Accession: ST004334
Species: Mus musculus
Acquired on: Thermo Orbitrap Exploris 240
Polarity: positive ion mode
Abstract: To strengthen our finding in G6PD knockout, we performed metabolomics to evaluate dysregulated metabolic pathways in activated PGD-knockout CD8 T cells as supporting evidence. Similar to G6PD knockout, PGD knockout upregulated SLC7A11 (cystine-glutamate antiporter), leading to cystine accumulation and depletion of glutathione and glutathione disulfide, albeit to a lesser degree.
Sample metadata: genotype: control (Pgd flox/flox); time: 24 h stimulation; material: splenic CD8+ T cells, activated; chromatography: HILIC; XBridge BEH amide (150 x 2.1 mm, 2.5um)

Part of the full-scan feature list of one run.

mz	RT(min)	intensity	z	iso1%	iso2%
322.223	2.76	7.8e4	-	-	-
463.131	2.76	7.8e4	-	-	-
123.964	2.76	7.3e4	-	-	-
182.154	2.76	7.3e4	-	-	-
239.197	2.76	7.2e4	-	-	-
408.259	2.76	6.9e4	-	-	-
409.200	2.76	6.9e4	-	-	-
184.133	2.76	6.8e4	-	-	-
308.186	2.76	6.1e4	-	-	-
175.123	2.76	6.1e4	-	-	-
130.159	2.76	5.8e4	-	-	-
925.271	2.76	5.0e4	-	-	-
688.521	2.78	3.6e5	-	-	-
335.106	2.78	3.5e5	1	18	-
714.263	2.78	3.3e5	1	47	-
442.265	2.78	2.2e5	-	-	-
464.374	2.78	2.1e5	-	-	-
309.142	2.78	2.1e5	-	-	-
447.201	2.78	1.6e5	-	-	-
492.259	2.78	1.4e5	-	-	-
292.212	2.78	1.4e5	-	-	-
429.191	2.78	1.3e5	-	-	-
380.228	2.78	1.3e5	-	-	-
134.096	2.78	1.2e5	-	-	-
500.380	2.78	1.0e5	-	-	-
318.192	2.78	5.7e4	-	-	-
752.517	2.79	6.8e5	1	48	-
352.233	2.79	2.8e5	-	-	-
707.104	2.79	2.8e5	-	-	-
678.160	2.79	2.1e5	-	-	-
977.325	2.79	2.0e5	1	45	-
202.090	2.79	2.0e5	-	-	-
426.270	2.79	1.6e5	-	-	-
199.169	2.79	1.2e5	-	-	-
140.107	2.79	1.2e5	-	-	-
376.306	2.79	1.1e5	-	-	-
243.207	2.79	9.5e4	-	-	-
423.242	2.79	9.4e4	-	-	-
304.249	2.79	8.8e4	-	-	-
184.169	2.79	8.1e4	-	-	-
850.251	2.79	8.0e4	-	-	-
310.139	2.79	7.6e4	-	-	-
702.214	2.79	7.4e4	-	-	-
971.573	2.79	7.0e4	-	-	-
776.559	2.81	7.0e5	1	56	-
904.592	2.81	5.5e5	1	44	-
408.232	2.81	5.0e5	-	-	-
796.544	2.81	4.5e5	-	-	-
778.575	2.81	3.4e5	-	-	-
227.658	2.81	2.9e5	-	-	-
788.523	2.81	2.8e5	-	-	-
326.196	2.81	2.4e5	-	-	-
722.512	2.81	2.2e5	-	-	-
836.547	2.81	1.8e5	-	-	-
174.058	2.81	1.3e5	-	-	-
159.047	2.81	1.2e5	-	-	-
281.138	2.81	1.2e5	-	-	-
170.117	2.81	8.6e4	-	-	-
169.122	2.81	8.4e4	-	-	-
198.149	2.81	7.8e4	-	-	-
185.128	2.82	6.5e5	-	-	-
762.508	2.82	3.6e5	-	-	-
840.571	2.82	2.6e5	-	-	-
159.092	2.82	2.6e5	-	-	-
251.185	2.82	2.0e5	-	-	-
739.511	2.82	1.7e5	-	-	-
738.546	2.82	1.5e5	-	-	-
136.076	2.82	1.1e5	-	-	-
854.571	2.84	5.9e5	1	55	-
327.337	2.84	5.3e5	-	-	-
742.540	2.84	4.5e5	1	57	-
480.309	2.84	4.3e5	-	-	-
299.306	2.84	4.2e5	-	-	-
880.587	2.84	4.0e5	1	54	-
818.571	2.84	3.4e5	1	49	-
300.290	2.84	3.2e5	-	-	-
353.117	2.84	2.9e5	-	-	-
776.582	2.84	2.7e5	1	43	-
172.109	2.84	2.6e5	-	-	-
545.207	2.84	2.4e5	-	-	-
748.550	2.84	2.3e5	-	-	-
846.602	2.84	2.1e5	1	57	-
676.493	2.84	2.1e5	-	-	-
244.191	2.84	2.0e5	-	-	-
878.571	2.84	2.0e5	-	-	-
218.175	2.84	1.7e5	-	-	-
226.180	2.84	1.6e5	-	-	-
726.510	2.84	1.4e5	-	-	-
203.081	2.84	1.2e5	-	-	-
776.526	2.84	1.0e5	-	-	-
186.125	2.84	9.6e4	-	-	-
714.509	2.84	9.4e4	-	-	-
338.163	2.84	8.4e4	-	-	-
378.195	2.84	7.1e4	-	-	-
822.602	2.85	7.1e5	1	52	-
480.345	2.85	6.4e5	1	25	-
728.525	2.85	6.1e5	1	45	-
818.607	2.85	6.1e5	1	53	-
178.086	2.85	6.1e5	-	-	-
820.586	2.85	6.0e5	1	60	-
454.293	2.85	5.5e5	1	28	-
550.388	2.85	5.4e5	1	33	-
508.377	2.85	5.2e5	-	-	-
718.575	2.85	5.0e5	1	45	-
910.634	2.85	4.9e5	1	57	-
716.524	2.85	4.7e5	1	34	-
750.566	2.85	4.4e5	1	47	-
744.591	2.85	4.4e5	1	48	-
820.622	2.85	4.1e5	1	43	-
544.341	2.85	4.0e5	-	-	-
300.169	2.85	4.0e5	-	-	-
572.372	2.85	3.9e5	-	-	-
702.509	2.85	3.5e5	1	39	-
482.361	2.85	3.4e5	-	-	-
790.575	2.85	3.4e5	1	68	-
675.545	2.85	3.3e5	1	44	-
700.573	2.85	3.3e5	1	31	-
798.566	2.85	3.3e5	1	55	-
912.648	2.85	3.2e5	1	56	-
548.372	2.85	3.2e5	-	-	-
546.356	2.85	3.1e5	-	-	-
520.341	2.85	3.0e5	-	-	-
740.558	2.85	3.0e5	1	42	-
438.298	2.85	2.9e5	-	-	-
163.075	2.85	2.8e5	-	-	-
343.296	2.85	2.7e5	-	-	-
824.582	2.85	2.7e5	1	48	-
298.347	2.85	2.6e5	-	-	-
826.598	2.85	2.5e5	-	-	-
466.330	2.85	2.5e5	-	-	-
506.361	2.85	2.4e5	-	-	-
157.141	2.85	2.4e5	-	-	-
690.508	2.85	2.3e5	-	-	-
687.217	2.85	2.3e5	-	-	-
914.664	2.85	2.3e5	1	65	-
570.357	2.85	2.2e5	-	-	-
538.387	2.85	2.2e5	-	-	-
800.582	2.85	2.2e5	-	-	-
692.559	2.85	1.9e5	-	-	-
400.342	2.85	1.8e5	-	-	-
227.660	2.85	1.8e5	-	-	-
568.341	2.85	1.7e5	-	-	-
689.560	2.85	1.7e5	-	-	-
158.094	2.85	1.6e5	-	-	-
552.404	2.85	1.5e5	-	-	-
742.574	2.85	1.5e5	-	-	-
371.327	2.85	1.5e5	-	-	-
510.393	2.85	1.5e5	-	-	-
274.133	2.85	1.4e5	-	-	-
783.622	2.85	1.4e5	-	-	-
173.117	2.85	1.4e5	-	-	-
508.340	2.85	1.3e5	-	-	-
536.372	2.85	1.3e5	-	-	-
783.526	2.85	1.3e5	-	-	-
809.540	2.85	1.3e5	1	78	-
203.085	2.85	1.2e5	-	-	-
494.361	2.85	1.2e5	-	-	-
272.113	2.85	1.2e5	-	-	-
159.101	2.85	1.2e5	-	-	-
816.592	2.85	1.2e5	-	-	-
848.616	2.85	1.0e5	-	-	-
388.254	2.87	4.7e5	1	21	-
272.138	2.87	3.0e5	-	-	-
494.325	2.87	2.8e5	-	-	-
302.165	2.87	1.6e5	-	-	-
822.637	2.87	1.6e5	-	-	-
737.580	2.87	1.2e5	-	-	-
189.058	2.87	1.1e5	-	-	-
274.153	2.87	7.2e4	-	-	-
432.280	2.88	1.9e5	-	-	-
808.535	2.88	1.4e5	-	-	-
190.144	2.88	1.4e5	-	-	-
284.179	2.88	1.4e5	-	-	-
518.322	2.88	1.2e5	-	-	-
266.105	2.88	1.1e5	-	-	-
168.123	2.88	1.0e5	-	-	-
237.911	2.88	9.7e4	-	-	-
838.563	2.88	8.3e4	-	-	-
364.142	2.88	8.0e4	-	-	-
346.132	2.88	7.8e4	-	-	-
196.126	2.90	5.6e5	-	-	-
133.086	2.90	4.2e5	-	-	-
121.966	2.90	3.4e5	-	-	-
721.508	2.90	2.0e5	-	-	-
212.149	2.90	1.7e5	-	-	-
177.112	2.90	1.6e5	-	-	-
130.159	2.90	1.0e5	-	-	-
122.081	2.90	8.4e4	-	-	-
484.191	2.90	8.0e4	-	-	-
284.294	2.90	7.5e4	-	-	-
240.152	2.92	5.1e5	-	-	-
135.102	2.92	4.2e5	-	-	-
186.221	2.92	2.4e5	-	-	-
123.964	2.92	1.5e5	-	-	-
337.143	2.92	1.2e5	-	-	-
183.101	2.92	6.8e4	-	-	-
868.654	2.92	6.5e4	-	-	-
783.536	2.93	6.4e4	-	-	-
337.316	2.93	5.0e4	-	-	-
149.013	2.95	7.0e4	-	-	-
312.147	2.95	4.8e4	-	-	-
311.163	2.96	8.3e4	-	-	-
437.346	2.96	8.2e4	-	-	-
191.164	2.96	5.0e4	-	-	-
526.432	2.96	4.9e4	-	-	-
328.233	2.98	3.6e5	-	-	-
409.200	2.98	1.4e5	-	-	-
808.545	2.98	8.4e4	-	-	-
529.248	2.98	7.2e4	-	-	-
317.215	2.98	6.6e4	-	-	-
141.139	3.00	6.9e5	-	-	-
380.164	3.00	6.3e5	1	18	-
183.149	3.00	5.0e5	-	-	-
143.154	3.00	2.4e5	-	-	-
212.212	3.00	2.0e5	-	-	-
736.546	3.00	1.9e5	1	49	-
148.133	3.00	1.8e5	-	-	-
223.192	3.00	1.7e5	-	-	-
196.154	3.00	1.5e5	-	-	-
144.138	3.00	1.4e5	-	-	-
251.223	3.00	1.4e5	-	-	-
156.149	3.00	1.4e5	-	-	-
125.107	3.00	1.4e5	-	-	-
160.133	3.00	1.2e5	-	-	-
228.171	3.00	1.1e5	-	-	-
758.525	3.00	1.1e5	-	-	-
160.152	3.00	8.9e4	-	-	-
372.259	3.00	8.5e4	-	-	-
678.160	3.00	7.6e4	-	-	-
482.405	3.00	6.8e4	-	-	-
328.211	3.00	5.9e4	-	-	-
338.163	3.00	5.0e4	-	-	-
806.610	3.00	4.5e4	-	-	-
309.115	3.01	3.5e5	1	18	-
306.291	3.01	1.9e5	-	-	-
225.160	3.01	1.1e5	-	-	-
586.234	3.01	9.6e4	-	-	-
761.544	3.01	8.7e4	-	-	-
309.149	3.01	8.0e4	-	-	-
430.244	3.01	6.7e4	-	-	-
223.144	3.01	6.0e4	-	-	-
288.289	3.01	4.6e4	-	-	-
720.588	3.03	1.1e5	-	-	-
161.079	3.03	9.0e4	-	-	-
782.509	3.03	7.9e4	-	-	-
207.159	3.03	6.9e4	-	-	-
749.589	3.03	6.4e4	-	-	-
217.107	3.03	6.1e4	-	-	-
750.566	3.03	6.1e4	-	-	-
468.390	3.03	5.5e4	-	-	-
310.140	3.03	4.6e4	-	-	-
784.565	3.04	2.5e5	-	-	-
184.060	3.04	1.8e5	-	-	-
760.630	3.04	1.5e5	1	47	-
790.627	3.04	1.4e5	-	-	-
815.637	3.04	1.3e5	-	-	-
291.116	3.04	1.1e5	-	-	-
617.247	3.04	1.1e5	-	-	-
188.093	3.04	9.8e4	-	-	-
784.632	3.04	8.1e4	-	-	-
450.322	3.04	8.0e4	-	-	-
183.101	3.04	7.4e4	-	-	-
772.620	3.04	7.1e4	-	-	-
146.117	3.04	6.8e4	-	-	-
706.580	3.04	6.7e4	-	-	-
215.175	3.04	6.0e4	-	-	-
774.603	3.06	4.3e5	1	52	14
152.128	3.06	2.4e5	-	-	-
284.331	3.06	2.2e5	-	-	-
307.111	3.06	1.8e5	-	-	-
760.525	3.06	1.2e5	-	-	-
810.559	3.06	1.1e5	-	-	-
393.159	3.06	1.0e5	-	-	-
811.668	3.06	1.0e5	1	47	-
168.102	3.06	9.8e4	-	-	-
309.145	3.06	9.1e4	-	-	-
782.618	3.06	8.6e4	-	-	-
866.663	3.06	8.5e4	-	-	-
239.093	3.06	8.1e4	-	-	-
226.180	3.06	7.9e4	-	-	-
181.026	3.06	7.2e4	-	-	-
189.058	3.06	7.1e4	-	-	-
211.133	3.06	6.9e4	-	-	-
230.175	3.06	6.5e4	-	-	-
182.108	3.06	6.2e4	-	-	-
310.142	3.06	6.1e4	-	-	-
177.102	3.06	6.0e4	-	-	-
199.169	3.06	5.5e4	-	-	-
243.088	3.06	5.4e4	-	-	-
518.322	3.06	5.2e4	-	-	-
185.117	3.06	4.7e4	-	-	-
304.176	3.06	4.6e4	-	-	-
160.043	3.08	4.7e5	-	-	-
190.089	3.08	3.3e5	-	-	-
162.058	3.08	3.0e5	-	-	-
840.644	3.08	1.8e5	-	-	-
468.309	3.08	1.3e5	-	-	-
174.149	3.08	1.1e5	-	-	-
191.081	3.08	9.8e4	-	-	-
273.091	3.08	8.0e4	-	-	-
272.112	3.08	6.3e4	-	-	-
783.611	3.08	5.7e4	-	-	-
838.565	3.08	5.2e4	-	-	-
786.648	3.08	5.1e4	-	-	-
186.112	3.08	4.6e4	-	-	-
223.045	3.08	4.1e4	-	-	-
789.622	3.09	4.9e5	-	-	-
687.216	3.09	4.0e5	1	35	-
331.109	3.09	3.0e5	-	-	-
312.362	3.09	1.5e5	-	-	-
180.107	3.09	1.3e5	-	-	-
159.047	3.09	1.2e5	-	-	-
184.097	3.09	1.0e5	-	-	-
180.107	3.09	9.3e4	-	-	-
731.607	3.09	8.6e4	1	64	-
824.653	3.09	7.9e4	1	58	-
175.096	3.09	6.5e4	-	-	-
253.227	3.09	5.9e4	-	-	-
152.100	3.09	5.4e4	-	-	-
246.170	3.09	5.4e4	-	-	-
346.131	3.09	4.9e4	-	-	-
188.128	3.09	4.3e4	-	-	-
130.086	3.09	4.0e4	-	-	-
360.363	3.11	4.3e5	1	26	-
223.154	3.11	1.1e5	-	-	-
270.324	3.11	9.3e4	-	-	-
198.149	3.11	8.1e4	-	-	-
347.083	3.11	5.8e4	-	-	-
249.134	3.11	5.7e4	-	-	-
214.143	3.11	5.7e4	-	-	-
364.142	3.11	4.7e4	-	-	-
167.106	3.11	4.3e4	-	-	-
179.128	3.12	1.7e5	-	-	-
180.098	3.12	1.1e5	-	-	-
128.107	3.12	6.2e4	-	-	-
193.143	3.12	5.7e4	-	-	-
216.123	3.12	4.6e4	-	-	-
138.091	3.14	2.5e5	-	-	-
180.097	3.14	1.3e5	-	-	-
476.307	3.14	1.2e5	-	-	-
228.268	3.14	6.6e4	-	-	-
299.149	3.14	5.5e4	-	-	-
504.338	3.14	4.9e4	-	-	-
506.278	3.14	4.0e4	-	-	-
339.149	3.14	4.0e4	-	-	-
353.117	3.16	3.7e5	1	18	-
124.058	3.16	1.3e5	-	-	-
270.306	3.16	8.3e4	-	-	-
233.915	3.16	7.4e4	-	-	-
235.913	3.16	6.3e4	-	-	-
256.300	3.16	6.2e4	-	-	-
123.964	3.16	5.3e4	-	-	-
608.386	3.16	4.3e4	-	-	-
290.123	3.17	1.3e5	-	-	-
382.200	3.17	1.1e5	-	-	-
760.526	3.17	7.1e4	-	-	-
328.212	3.17	4.4e4	-	-	-
139.119	3.19	7.2e4	-	-	-
311.163	3.19	5.9e4	-	-	-
157.129	3.19	5.8e4	-	-	-
312.147	3.19	5.2e4	-	-	-
382.216	3.21	5.3e5	1	19	-
134.117	3.21	2.0e5	-	-	-
818.639	3.21	1.0e5	1	51	-
844.654	3.21	4.9e4	-	-	-
148.133	3.22	3.5e5	-	-	-
228.170	3.22	1.9e5	-	-	-
408.195	3.22	7.4e4	-	-	-
203.139	3.22	6.0e4	-	-	-
176.164	3.22	4.6e4	-	-	-
200.231	3.24	5.4e4	-	-	-
239.140	3.26	1.9e5	-	-	-
344.207	3.26	1.6e5	1	16	-
520.332	3.27	7.8e4	1	27	-
309.043	3.27	4.9e4	-	-	-
564.359	3.29	5.4e4	-	-	-
311.040	3.29	3.9e4	-	-	-
157.138	3.31	1.2e5	-	-	-
223.192	3.32	6.4e5	1	10	-
158.118	3.32	6.2e5	1	6	-
125.107	3.32	5.3e5	-	-	-
251.223	3.32	5.3e5	1	13	-
201.160	3.32	4.8e5	1	8	-
144.138	3.32	4.5e5	-	-	-
156.149	3.32	2.9e5	-	-	-
160.133	3.32	2.4e5	-	-	-
140.107	3.32	2.3e5	-	-	-
142.122	3.32	2.3e5	-	-	-
238.228	3.32	2.2e5	1	11	-
291.166	3.32	2.2e5	-	-	-
187.180	3.32	1.9e5	-	-	-
186.196	3.32	1.8e5	-	-	-
228.207	3.32	1.7e5	-	-	-
229.191	3.32	1.7e5	-	-	-
145.170	3.32	1.4e5	-	-	-
224.175	3.32	1.4e5	-	-	-
226.191	3.32	1.4e5	-	-	-
211.180	3.32	1.3e5	-	-	-
157.130	3.32	1.3e5	-	-	-
416.285	3.32	1.1e5	1	21	-
